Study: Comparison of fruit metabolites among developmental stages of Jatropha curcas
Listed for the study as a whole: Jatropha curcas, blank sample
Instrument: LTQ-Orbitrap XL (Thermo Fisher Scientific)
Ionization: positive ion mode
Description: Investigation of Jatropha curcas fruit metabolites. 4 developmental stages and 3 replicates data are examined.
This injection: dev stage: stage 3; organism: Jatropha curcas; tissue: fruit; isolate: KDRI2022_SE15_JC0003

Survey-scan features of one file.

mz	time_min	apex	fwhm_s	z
1280.475	22.08	4.9e4	9	2
498.026	22.08	4.4e4	9	-
960.097	22.08	3.7e4	9	2
177.034	22.11	3.3e5	12	-
445.302	22.11	5.5e4	9	-
853.985	22.11	5.2e4	11	3
531.066	22.11	3.4e4	11	-
767.073	22.14	7.6e4	10	1
993.061	22.14	4.9e4	19	-
505.264	22.14	4.2e4	9	-
538.056	22.14	4.2e4	16	-
815.057	22.14	4.2e4	26	1
858.645	22.14	4.0e4	18	3
282.020	22.14	3.3e4	10	-
787.089	22.17	3.6e5	19	-
153.018	22.17	1.3e5	23	-
1287.966	22.17	4.4e4	18	1
264.533	22.20	6.0e4	10	-
1387.211	22.23	1.8e5	10	1
256.547	22.23	9.9e4	9	-
455.095	22.23	7.8e4	10	-
713.083	22.23	5.0e4	10	2
510.548	22.23	3.2e4	14	-
977.087	22.26	1.2e5	19	1
517.543	22.26	1.1e5	18	2
788.091	22.26	7.6e4	19	1
433.099	22.26	6.2e4	10	-
975.140	22.26	4.4e4	19	-
979.064	22.29	1.1e5	16	1
873.058	22.29	5.9e4	16	-
1138.122	22.29	4.3e4	37	1
509.554	22.29	4.0e4	18	-
797.083	22.29	4.0e4	13	-
1288.468	22.29	3.8e4	19	-
813.078	22.35	2.7e5	16	1
130.008	22.35	2.6e5	27	-
100.112	22.35	5.2e4	625	-
185.117	22.35	3.1e4	24	-
1000.127	22.38	1.2e5	16	1
130.050	22.38	4.9e4	413	-
426.233	22.41	1.8e5	9	1
462.698	22.41	8.3e4	7	2
659.361	22.41	4.0e4	9	-
619.093	22.44	5.9e4	15	1
933.063	22.50	8.3e4	13	1
235.169	22.50	3.2e4	27	-
533.259	22.53	7.3e4	7	-
235.175	22.57	8.2e4	19	-
252.086	22.57	4.3e4	15	-
130.008	22.60	2.8e5	39	-
1124.142	22.60	1.5e5	30	1
465.102	22.60	1.0e5	11	-
207.985	22.60	5.6e4	283	-
548.597	22.60	3.4e4	13	3
937.094	22.63	3.3e5	30	1
1011.094	22.63	9.7e4	11	1
579.170	22.66	1.1e5	9	-
553.261	22.66	5.4e4	24	-
412.202	22.66	4.1e4	32	-
373.222	22.66	3.7e4	9	-
816.353	22.66	3.1e4	7	-
973.117	22.69	9.4e4	9	1
1160.163	22.69	5.5e4	9	1
516.201	22.75	8.6e4	9	-
435.092	22.78	1.1e5	10	-
622.140	22.78	4.4e4	8	-
245.174	22.78	3.5e4	9	-
496.145	22.78	3.2e4	10	-
309.097	22.82	9.5e4	10	-
443.097	22.82	6.7e4	8	-
973.134	22.82	3.2e4	10	-
327.107	22.82	3.1e4	8	-
235.186	22.85	6.5e4	47	-
811.062	22.85	5.6e4	11	1
601.118	22.85	5.6e4	10	-
847.120	22.85	3.4e4	25	-
158.000	22.85	3.4e4	26	-
742.125	22.88	1.9e5	10	1
415.448	22.88	5.0e4	10	-
683.303	22.88	3.9e4	10	2
437.182	22.88	3.4e4	8	-
569.186	22.91	1.6e5	9	1
235.176	22.91	7.6e4	21	-
512.711	22.94	5.8e4	7	-
378.045	22.94	4.0e4	17	-
618.290	22.97	2.8e5	7	2
923.115	22.97	1.2e5	17	1
251.034	22.97	8.2e4	231	-
1110.163	22.97	5.0e4	17	1
534.936	22.97	4.1e4	11	-
565.155	23.00	3.0e4	7	-
437.144	23.04	2.1e5	9	1
617.282	23.04	9.3e4	7	2
331.154	23.04	7.2e4	7	-
323.112	23.04	5.8e4	11	-
179.013	23.07	6.8e4	214	-
121.122	23.13	2.0e5	229	-
341.138	23.16	7.2e4	9	-
538.228	23.16	6.6e4	9	-
235.185	23.19	8.0e4	26	-
520.232	23.19	7.7e4	16	1
564.267	23.19	4.2e4	58	-
435.128	23.22	2.3e5	13	1
339.107	23.22	4.2e4	7	-
601.153	23.22	3.4e4	7	-
357.118	23.22	3.1e4	7	-
451.123	23.25	3.5e5	9	1
305.065	23.28	1.1e5	9	-
799.099	23.28	3.6e4	18	1
211.169	23.37	4.4e4	11	-
547.144	23.40	8.8e4	11	1
1002.142	23.47	1.5e5	17	1
564.602	23.47	3.6e4	35	-
227.164	23.53	5.1e4	28	-
153.127	23.56	7.1e4	8	-
350.217	23.56	4.5e4	9	-
563.933	23.59	5.1e4	24	-
361.164	23.59	3.6e4	8	-
177.034	23.62	3.7e5	8	-
331.154	23.62	4.5e4	9	-
273.167	23.62	3.3e4	24	-
163.075	23.65	5.6e4	11	-
151.039	23.65	4.6e4	84	-
172.133	23.65	3.3e4	21	-
251.185	23.69	5.9e4	26	-
131.049	23.69	3.3e4	11	-
535.271	23.72	3.4e4	15	-
293.102	23.75	4.6e4	9	-
171.034	23.78	1.0e5	310	-
443.185	23.78	3.1e4	7	-
211.169	23.81	2.2e5	9	1
415.699	23.81	4.4e4	32	-
395.204	23.81	4.0e4	7	-
171.149	23.84	3.8e5	9	-
428.249	23.87	1.3e5	7	-
314.269	23.87	3.7e4	26	-
295.102	23.87	3.4e4	9	-
127.039	23.97	6.0e4	7	-
753.093	24.06	3.4e5	15	1
289.164	24.06	6.9e4	13	1
908.115	24.06	3.2e4	11	1
417.118	24.09	1.9e5	7	1
940.141	24.09	1.3e5	17	1
428.249	24.09	9.9e4	9	-
241.203	24.09	6.9e4	7	2
153.018	24.09	3.2e4	15	-
179.064	24.12	3.5e4	162	-
235.174	24.15	6.0e4	30	-
819.415	24.18	8.9e4	141	-
433.112	24.18	7.7e4	9	-
297.039	24.24	3.6e4	249	-
293.102	24.24	3.1e4	11	-
299.076	24.27	6.9e4	9	-
586.119	24.31	4.1e4	9	-
811.062	24.37	2.2e5	11	1
998.110	24.37	9.4e4	11	1
235.175	24.37	8.8e4	34	-
145.035	24.37	3.3e4	257	-
141.959	24.46	1.0e5	265	-
585.123	24.46	6.5e4	9	-
305.065	24.46	4.7e4	9	1
130.008	24.49	2.3e5	54	-
275.091	24.52	1.3e5	8	-
185.081	24.52	6.4e4	11	-
173.030	24.55	9.1e4	512	-
834.407	24.55	8.8e4	47	-
235.186	24.55	5.9e4	26	1
412.202	24.55	3.3e4	32	-
587.103	24.59	1.9e5	11	1
235.185	24.59	8.0e4	112	1
774.151	24.59	6.9e4	9	1
130.526	24.59	3.6e4	17	-
204.027	24.59	3.2e4	47	-
158.000	24.59	3.1e4	37	-
380.042	24.59	3.1e4	17	-
411.951	24.62	8.8e4	92	-
411.700	24.71	9.2e4	112	-
130.159	24.71	5.4e4	17	-
439.069	24.71	5.0e4	9	-
131.085	24.71	3.6e4	7	-
235.175	24.74	7.8e4	66	-
341.232	24.77	2.0e5	9	1
323.221	24.80	6.5e4	9	-
496.195	24.80	4.8e4	9	2
113.964	24.83	5.8e4	276	-
419.441	24.83	5.4e4	45	-
182.985	24.87	1.1e5	255	-
739.114	24.87	3.6e4	8	-
127.039	24.90	7.9e4	233	-
479.203	24.90	7.5e4	9	-
558.585	24.90	4.2e4	26	-
433.112	24.90	3.3e4	19	-
130.008	24.93	2.2e5	9	-
753.093	24.93	3.1e4	15	-
130.050	24.99	4.7e4	373	-
130.008	25.05	2.3e5	22	-
201.008	25.09	8.1e4	694	-
177.034	25.12	3.7e5	82	-
812.419	25.12	1.1e5	889	-
419.190	25.12	6.4e4	21	-
439.069	25.15	5.5e4	9	-
148.018	25.15	5.3e4	346	-
110.020	25.21	9.5e4	181	-
235.189	25.21	3.5e4	30	-
111.020	25.24	7.9e4	166	-
699.155	25.27	9.3e4	11	1
465.212	25.33	7.2e4	11	-
235.175	25.40	9.0e4	24	-
235.186	25.40	8.4e4	34	1
260.089	25.40	5.9e4	209	-
130.008	25.43	2.1e5	9	-
297.058	25.43	7.6e4	155	-
211.096	25.43	3.1e4	7	-
235.191	25.43	3.0e4	65	-
235.169	25.46	3.9e4	45	-
517.264	25.52	6.0e4	9	-
232.094	25.52	3.8e4	117	-
553.929	25.52	3.2e4	15	-
452.240	25.58	3.7e4	8	-
132.004	25.71	1.3e5	557	-
417.118	25.77	1.4e5	9	-
378.044	25.77	3.4e4	17	-
347.185	25.80	2.4e5	11	1
282.021	25.80	4.9e4	255	-
364.212	25.80	4.5e4	9	-
392.243	25.80	3.5e4	9	-
174.128	25.84	5.7e4	839	1
112.018	25.87	3.6e4	19	-
163.133	25.90	3.0e5	21	1
107.070	25.90	4.4e4	13	-
524.140	25.93	2.2e5	9	1
235.175	25.93	6.1e4	28	-
282.221	25.93	5.8e4	907	-
507.113	25.93	5.0e4	9	-
293.547	25.93	4.9e4	9	-
1063.468	25.93	3.6e4	7	2
151.035	25.93	3.4e4	54	-
299.076	25.93	3.4e4	11	-
301.533	25.93	3.2e4	7	-
185.115	25.93	3.0e4	15	-
201.993	26.02	7.9e4	579	-
818.914	26.05	1.8e5	919	-
370.259	26.05	8.7e4	9	1
419.191	26.11	5.5e4	50	-
541.948	26.11	3.1e4	13	-
534.936	26.14	4.8e4	46	-
466.264	26.14	4.2e4	13	-
563.330	26.14	3.2e4	19	2
125.986	26.18	6.5e4	671	-
553.595	26.18	5.4e4	60	-
412.202	26.18	3.9e4	13	-
235.175	26.21	7.7e4	26	-
415.699	26.21	5.1e4	18	-
342.264	26.24	1.4e5	7	1
812.920	26.24	4.1e4	15	-
269.126	26.36	1.9e5	11	1
292.202	26.36	1.5e5	11	1
285.100	26.36	4.3e4	11	-
624.172	26.36	3.5e4	9	-
293.102	26.45	1.3e5	9	-
480.150	26.45	8.3e4	7	-
235.173	26.45	5.5e4	22	-
130.008	26.48	1.9e5	47	-
235.186	26.61	7.2e4	13	-
570.324	26.64	3.2e4	20	-
131.052	26.67	4.1e4	228	-
229.141	26.70	3.6e5	13	1
238.201	26.70	2.7e5	13	1
245.115	26.70	1.3e5	13	-
151.096	26.70	1.0e5	22	-
235.185	26.76	7.9e4	22	1
235.175	26.76	7.0e4	35	-
179.064	26.79	3.9e4	20	-
289.107	26.85	7.0e4	9	-
466.264	26.89	3.2e4	9	-
535.270	26.92	3.4e4	56	-
558.585	27.10	4.4e4	9	-
821.406	27.10	3.2e4	21	-
331.154	27.17	1.3e5	11	1
235.187	27.23	6.1e4	11	-
235.176	27.29	6.3e4	24	-
130.008	27.32	1.5e5	140	-
235.175	27.32	8.0e4	56	-
419.442	27.32	3.7e4	30	-
415.699	27.32	3.3e4	28	-
534.936	27.35	5.2e4	11	-
251.185	27.41	3.1e4	15	-
150.014	27.45	4.8e4	470	-
177.034	27.48	3.2e5	17	-
192.061	27.51	4.6e4	278	-
380.041	27.54	3.5e4	24	-
177.034	27.76	2.6e5	11	-
235.187	27.76	5.8e4	26	-
551.351	27.79	1.5e5	505	-
145.049	27.85	1.2e5	233	-
235.175	27.85	7.9e4	52	-
835.410	27.85	3.5e4	13	-
600.294	27.94	3.9e4	7	-
535.270	28.00	4.6e4	41	-
177.034	28.03	2.7e5	163	-
167.013	28.03	7.0e4	668	-
207.101	28.07	8.3e4	9	-
533.296	28.07	3.1e4	9	-
235.176	28.10	7.5e4	17	-
179.064	28.10	3.2e4	123	-
235.191	28.10	3.0e4	21	-
378.044	28.13	4.1e4	73	-
552.355	28.16	3.9e4	26	-
235.170	28.38	3.5e4	15	-
415.448	28.44	6.1e4	50	-
187.126	28.47	1.0e5	93	1
102.090	28.47	3.1e4	11	-
235.185	28.50	8.4e4	58	-
247.133	28.63	5.0e4	9	-
207.159	28.66	1.4e5	133	-
794.314	28.91	5.0e4	11	1
818.412	28.97	2.5e5	893	-
821.907	28.97	3.7e4	9	-
553.595	29.00	4.2e4	95	-
235.175	29.03	8.7e4	63	-
235.175	29.03	7.9e4	71	-
415.197	29.06	7.3e4	28	-
411.951	29.06	4.5e4	19	2
287.055	29.09	3.3e4	11	-
600.294	29.12	4.2e4	9	-
235.185	29.40	7.6e4	52	-
170.096	29.47	5.6e4	578	1
415.699	29.47	3.5e4	34	-
534.936	29.50	4.9e4	13	-
171.149	29.59	3.2e5	67	-
541.948	29.59	3.4e4	45	-
380.042	29.65	3.4e4	73	-
130.008	29.78	1.0e5	91	-
173.117	29.78	6.1e4	9	-
312.225	29.78	3.9e4	11	-
155.107	29.81	5.1e4	11	-
102.034	29.87	1.0e5	675	-
235.176	29.87	7.0e4	26	-
235.169	29.93	4.6e4	30	-
341.138	29.99	3.8e4	11	-
351.214	30.03	3.6e5	8	1
213.148	30.03	3.5e5	10	1
195.138	30.03	2.9e5	10	1
399.195	30.03	2.0e5	11	1
204.606	30.03	1.4e5	10	2
679.439	30.03	1.3e5	8	-
352.248	30.03	1.0e5	10	1
383.151	30.03	9.6e4	11	-
367.188	30.03	9.2e4	11	-
657.457	30.03	7.3e4	8	1
184.093	30.03	7.1e4	10	-
681.415	30.03	7.0e4	8	-
974.527	30.03	6.9e4	8	2
235.170	30.03	6.5e4	17	-
173.117	30.03	5.4e4	11	-
374.290	30.03	5.0e4	8	-
348.205	30.03	4.8e4	6	-
360.274	30.03	4.7e4	8	-
674.483	30.03	4.1e4	8	-
200.164	30.03	3.8e4	17	-
193.098	30.03	3.5e4	11	-
211.169	30.06	6.6e4	13	-
257.190	30.06	3.0e4	11	-
411.951	30.12	3.7e4	32	-
558.919	30.21	3.1e4	15	-
334.295	30.31	8.0e4	11	-
834.909	30.34	6.3e4	112	-
235.175	30.37	6.6e4	17	-
173.030	30.46	5.4e4	135	-
235.176	30.50	7.8e4	9	-
235.186	30.53	8.0e4	34	-
235.174	30.56	6.4e4	24	-
415.699	30.59	3.3e4	17	-
556.607	30.65	4.1e4	60	-
486.687	30.74	1.3e5	9	2
479.692	30.74	4.3e4	11	2
502.695	30.74	3.8e4	9	2
951.447	30.74	3.4e4	9	-
553.261	30.77	6.6e4	80	-
956.402	30.77	6.2e4	9	1
494.673	30.77	5.5e4	9	2
478.698	30.77	4.8e4	9	2
411.454	30.84	3.3e4	9	-
235.175	30.87	8.7e4	24	-
541.946	30.87	3.2e4	22	-
415.448	31.02	5.3e4	47	-
811.918	31.08	3.5e5	922	-
535.271	31.08	4.2e4	30	-
182.985	31.12	5.3e4	181	-
555.293	31.21	9.0e4	50	-
573.303	31.21	6.6e4	50	-
235.175	31.27	9.3e4	32	-
235.185	31.27	8.8e4	11	-
102.090	31.27	4.0e4	9	-
313.237	31.30	4.9e4	13	1
348.274	31.33	2.6e5	13	1
295.227	31.33	1.9e5	11	1
213.148	31.33	1.7e5	11	1
195.138	31.33	1.5e5	11	1
353.230	31.33	7.3e4	11	1
